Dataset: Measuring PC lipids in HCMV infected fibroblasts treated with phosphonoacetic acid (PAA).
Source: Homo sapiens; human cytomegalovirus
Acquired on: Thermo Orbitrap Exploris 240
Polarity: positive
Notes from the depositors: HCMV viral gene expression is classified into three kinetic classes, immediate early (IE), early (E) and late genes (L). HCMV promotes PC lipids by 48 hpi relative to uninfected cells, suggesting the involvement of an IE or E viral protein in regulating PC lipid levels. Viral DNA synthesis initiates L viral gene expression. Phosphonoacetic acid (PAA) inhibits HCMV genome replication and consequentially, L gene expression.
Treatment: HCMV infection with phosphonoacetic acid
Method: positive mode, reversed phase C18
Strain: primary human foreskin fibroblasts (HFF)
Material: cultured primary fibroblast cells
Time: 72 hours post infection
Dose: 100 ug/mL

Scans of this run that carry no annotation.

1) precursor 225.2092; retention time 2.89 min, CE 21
[200.8111] 0.14
[102.1277] 1.00
[100.1121] 0.48
[50.9077] 0.17

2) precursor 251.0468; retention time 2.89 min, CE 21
[251.0471] 1.00
[203.0959] 0.13
[203.0851] 0.80
[105.0700] 0.37
[96.9835] 0.14
[80.9479] 0.35

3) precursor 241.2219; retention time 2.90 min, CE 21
[229.0222] 0.44
[168.1253] 0.34
[164.8470] 0.34
[163.9704] 0.34
[162.9212] 0.39
[135.0628] 0.33
[125.0668] 0.39
[124.0354] 0.39
[106.9430] 0.38
[103.8599] 0.33
[102.1278] 1.00
[84.9665] 0.33
[67.9212] 0.37

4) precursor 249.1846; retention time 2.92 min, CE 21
[249.1839] 1.00
[90.8595] 0.07
[80.9480] 0.28

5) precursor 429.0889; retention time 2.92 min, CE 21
[429.0893] 1.00
[388.7132] 0.15
[362.8039] 0.17
[359.0283] 0.69
[98.9839] 0.19

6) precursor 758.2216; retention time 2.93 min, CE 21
[758.2219] 1.00
[503.1091] 0.10
[429.0886] 0.11
[421.1651] 0.02
[415.0359] 0.11
[359.0284] 0.13
[355.0692] 0.12
[341.0187] 0.09
[299.0618] 0.28
[295.1036] 0.02
[281.0510] 0.14
[239.0952] 0.08
[225.0430] 0.04
[221.0848] 0.09
[203.0852] 0.09
[187.0091] 0.02
[167.0555] 0.05
[149.0449] 0.10
[102.8783] 0.02
[100.8925] 0.02

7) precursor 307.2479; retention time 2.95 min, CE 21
[307.2473] 0.73
[276.1328] 0.55
[208.2018] 0.46
[109.0563] 0.55
[80.9478] 1.00
[67.0733] 0.44
[59.0492] 0.76

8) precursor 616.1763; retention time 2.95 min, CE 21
[616.1758] 1.00
[585.5412] 0.06
[502.4148] 0.06
[386.9196] 0.05
[381.3112] 0.06
[202.0774] 0.45
[197.1565] 0.06
[156.1358] 0.05
[103.9595] 0.05

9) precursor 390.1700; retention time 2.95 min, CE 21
[390.1698] 1.00
[290.8705] 0.24
[268.0959] 0.58
[203.0852] 0.42
[174.1211] 0.24
[172.0148] 0.26
[106.0664] 0.24
[105.0337] 0.28
[58.0658] 0.27
[53.0253] 0.31

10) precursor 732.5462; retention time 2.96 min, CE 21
[732.5464] 1.00
[715.5158] 0.11
[600.0237] 0.09
[443.7854] 0.10
[434.2024] 0.08
[373.7188] 0.07
[366.2377] 0.10
[318.9227] 0.08
[203.0867] 0.10
[202.0779] 0.53
[184.0732] 0.29
[176.7928] 0.07
[175.1328] 0.11
[154.9967] 0.08
[129.8980] 0.07
[124.1580] 0.09
[117.0911] 0.15
[84.9613] 0.08

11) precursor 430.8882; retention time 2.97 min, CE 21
[430.8871] 0.17
[340.2913] 0.14
[264.2347] 0.13
[203.0842] 0.22
[202.0778] 1.00
[98.9844] 0.21

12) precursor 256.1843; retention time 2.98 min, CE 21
[256.1845] 1.00
[194.0091] 0.14
[88.0758] 0.04

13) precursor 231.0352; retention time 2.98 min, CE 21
[231.0355] 1.00
[217.0205] 0.89
[212.2020] 0.28
[207.9838] 0.25
[206.1012] 0.23
[203.0863] 0.49
[201.0253] 0.29
[199.0098] 0.30
[189.1281] 0.24
[160.0707] 0.26
[105.1156] 0.26
[103.9223] 0.24
[64.9684] 0.29

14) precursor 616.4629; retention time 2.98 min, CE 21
[616.4654] 0.35
[526.9990] 0.15
[279.0082] 0.16
[219.1134] 0.18
[203.0841] 0.19
[202.0777] 1.00
[135.1577] 0.14
[105.0966] 0.15
[99.1193] 0.16
[75.0686] 0.15

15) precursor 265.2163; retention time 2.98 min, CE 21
[265.2165] 1.00
[259.1865] 0.34
[225.1533] 0.27
[203.0864] 0.38
[57.0409] 0.28
[50.9592] 0.28

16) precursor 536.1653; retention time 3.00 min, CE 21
[536.1649] 1.00
[415.0353] 0.50
[403.6673] 0.41
[307.2733] 0.36
[303.3378] 0.38
[299.0626] 0.92
[281.0500] 0.48
[264.9495] 0.41
[257.9627] 0.39
[251.8148] 0.43
[206.2391] 0.37
[131.0102] 0.48
[80.9477] 0.43
[69.0723] 0.43

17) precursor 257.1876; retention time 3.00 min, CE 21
[257.1879] 1.00
[201.9489] 0.10
[197.0665] 0.12
[195.0124] 0.13
[98.8513] 0.11
[88.0758] 0.11
[82.9877] 0.10
[80.9478] 0.22

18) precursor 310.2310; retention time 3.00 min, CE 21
[310.2310] 1.00
[251.0961] 0.18
[207.1858] 0.58
[125.9837] 0.18
[88.0928] 0.16
[86.0195] 0.17
[80.9479] 0.22

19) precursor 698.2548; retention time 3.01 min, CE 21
[698.2542] 0.89
[560.7351] 0.13
[369.1225] 0.22
[295.1041] 0.16
[239.0956] 0.27
[225.0434] 0.16
[221.0848] 0.51
[203.0852] 1.00
[200.9022] 0.12
[149.0454] 0.12
[107.0617] 0.12
[85.9138] 0.11

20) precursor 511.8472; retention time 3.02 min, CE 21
[263.9799] 1.00
[161.3055] 1.00
[156.9697] 0.76
[118.4449] 0.82
[108.3189] 0.88
[82.2235] 0.84
[80.4862] 0.94
[61.7831] 0.86
[56.0740] 0.85

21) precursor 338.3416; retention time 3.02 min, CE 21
[338.3417] 1.00
[177.9119] 0.10
[164.0178] 0.09
[156.2006] 0.08
[63.0517] 0.08

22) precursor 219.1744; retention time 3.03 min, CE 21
[219.1743] 1.00
[155.0079] 0.05
[124.9334] 0.05

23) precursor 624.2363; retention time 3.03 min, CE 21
[624.2347] 1.00
[534.5150] 0.24
[527.0664] 0.20
[295.1044] 0.34
[239.0946] 0.20
[221.0845] 0.38
[220.2778] 0.21
[181.0292] 0.18
[178.0366] 0.18
[116.0419] 0.18

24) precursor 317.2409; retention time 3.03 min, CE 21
[299.1617] 0.15
[232.7358] 0.16
[220.0478] 0.16
[218.0663] 0.16
[203.0853] 1.00
[187.8270] 0.14
[150.1953] 0.17
[144.0136] 0.17
[102.1280] 0.38
[62.0425] 0.15

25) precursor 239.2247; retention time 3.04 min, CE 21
[102.1276] 1.00
[80.0405] 0.08
[56.0823] 0.07

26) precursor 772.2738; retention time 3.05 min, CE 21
[772.2729] 0.37
[369.1208] 0.17
[267.0640] 0.15
[239.0951] 0.24
[224.9643] 0.14
[203.0854] 1.00
[200.9707] 0.19
[103.0990] 0.14
[99.1268] 0.15
[85.1212] 0.16

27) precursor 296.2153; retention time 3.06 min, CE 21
[296.2156] 1.00
[214.9596] 0.06
[207.1859] 0.49
[203.0853] 0.43
[193.0136] 0.06
[144.8912] 0.06
[125.1073] 0.23

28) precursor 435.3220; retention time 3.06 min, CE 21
[291.0673] 0.78
[274.9741] 0.93
[204.8423] 1.00
[170.0655] 0.98
[160.0184] 0.90
[127.8533] 0.82
[123.8375] 0.79
[64.0634] 0.86

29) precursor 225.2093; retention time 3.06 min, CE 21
[102.1277] 1.00
[101.9367] 0.12
[100.1120] 0.36
[87.0458] 0.13

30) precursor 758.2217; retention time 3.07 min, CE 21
[758.2216] 1.00
[670.5359] 0.02
[664.5717] 0.02
[503.1060] 0.10
[465.2256] 0.02
[429.0885] 0.12
[415.0374] 0.13
[359.0287] 0.15
[355.0702] 0.13
[341.0164] 0.06
[299.0617] 0.28
[281.0511] 0.15
[239.0942] 0.04
[231.1354] 0.02
[225.0433] 0.05
[223.0642] 0.02
[221.0849] 0.08
[203.0864] 0.10
[158.8518] 0.02
[149.0447] 0.06
[138.1499] 0.02
